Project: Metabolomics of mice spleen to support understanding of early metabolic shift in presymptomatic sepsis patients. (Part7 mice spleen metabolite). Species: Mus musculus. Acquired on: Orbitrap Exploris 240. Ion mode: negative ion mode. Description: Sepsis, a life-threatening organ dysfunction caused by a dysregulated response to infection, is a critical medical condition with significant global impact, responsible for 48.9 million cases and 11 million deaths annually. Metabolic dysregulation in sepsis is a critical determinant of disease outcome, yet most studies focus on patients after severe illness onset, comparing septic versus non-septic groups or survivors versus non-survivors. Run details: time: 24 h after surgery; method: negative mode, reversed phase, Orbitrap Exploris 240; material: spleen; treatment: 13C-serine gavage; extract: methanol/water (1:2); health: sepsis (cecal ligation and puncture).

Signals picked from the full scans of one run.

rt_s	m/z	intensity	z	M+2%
7	125.873	1.0e6	-	-
7	211.918	6.2e5	1	35
9	135.902	1.8e6	-	-
9	221.947	9.9e5	-	-
12	135.902	1.7e6	-	-
12	231.932	6.8e5	-	-
13	146.939	2.1e6	1	1
13	190.928	1.2e6	1	-
13	102.949	7.9e5	1	-
14	132.868	1.7e6	-	-
14	134.865	1.6e6	-	-
16	155.874	6.7e5	-	-
17	135.902	1.4e6	-	-
19	125.873	8.3e5	-	-
27	125.873	1.4e6	-	-
32	125.873	1.2e6	-	-
33	135.902	2.0e6	-	-
33	137.899	6.2e5	-	-
34	127.870	8.4e5	-	-
44	215.869	1.8e6	1	65
44	125.873	1.4e6	-	-
44	127.870	9.6e5	1	15
55	198.936	1.1e6	-	-
57	225.897	2.6e6	-	-
57	135.902	2.2e6	1	32
57	227.894	8.6e5	-	-
57	197.902	7.1e5	-	-
58	178.978	3.7e6	1	12
58	206.973	2.8e6	1	2
60	304.908	6.0e5	1	18
61	158.978	4.4e6	1	14
61	174.956	4.3e6	1	1
61	235.926	3.1e6	-	-
61	145.931	2.7e6	-	-
61	272.959	2.2e6	1	24
61	130.984	1.8e6	1	16
61	207.931	1.2e6	1	-
61	146.961	8.5e5	-	-
61	288.936	7.6e5	1	14
64	145.098	1.2e6	-	-
64	180.973	6.3e5	-	-
65	96.970	1.2e7	-	-
65	112.986	8.6e6	1	-
65	128.960	6.8e6	-	-
65	180.931	1.9e6	-	-
65	164.957	1.7e6	-	-
65	354.862	6.4e5	-	-
66	78.959	2.7e6	-	-
66	215.033	5.9e6	-	-
66	140.012	3.6e6	-	-
66	259.022	2.9e6	1	2
66	134.865	1.2e6	-	-
66	216.135	9.3e5	1	-
67	197.808	4.7e7	-	-
67	195.811	3.8e7	1	-
67	199.805	2.1e7	-	-
67	201.802	4.4e6	-	-
67	104.035	3.0e6	1	-
67	193.816	2.3e6	-	-
67	132.868	1.7e6	-	-
67	202.079	1.4e6	1	-
67	207.837	8.7e5	-	-
67	205.840	8.6e5	-	-
67	225.062	7.8e5	1	-
67	136.863	6.0e5	-	-
68	124.007	2.9e7	1	5
68	132.030	1.2e7	1	-
68	249.022	1.7e6	-	-
68	131.046	1.7e6	1	-
68	286.978	8.5e5	-	-
68	88.040	6.9e5	-	-
68	104.035	2.3e6	1	-
68	154.062	2.3e6	1	-
68	191.020	1.6e6	1	-
68	110.985	1.3e6	-	-
68	147.030	6.5e5	-	-
69	168.043	1.5e6	-	-
69	228.064	1.5e6	1	-
69	157.931	9.6e5	-	-
69	229.937	9.4e5	-	-
69	191.067	8.8e5	1	-
70	231.932	1.8e7	-	-
70	187.942	1.5e7	-	-
70	218.078	2.4e6	1	-
70	232.931	2.0e6	1	-
70	188.942	1.4e6	1	-
70	214.049	1.3e6	1	-
70	241.094	1.1e6	1	-
70	143.952	7.6e5	-	-
70	185.947	7.2e5	-	-
70	161.057	1.7e6	-	-
70	324.094	1.4e6	1	-
70	201.052	1.2e6	-	-
70	196.029	6.5e5	-	-
71	145.062	5.3e6	1	-
71	195.051	2.2e6	1	-
71	274.141	1.5e6	1	-
72	175.072	2.5e7	1	-
72	118.051	3.9e6	1	-
72	225.099	1.8e6	1	-
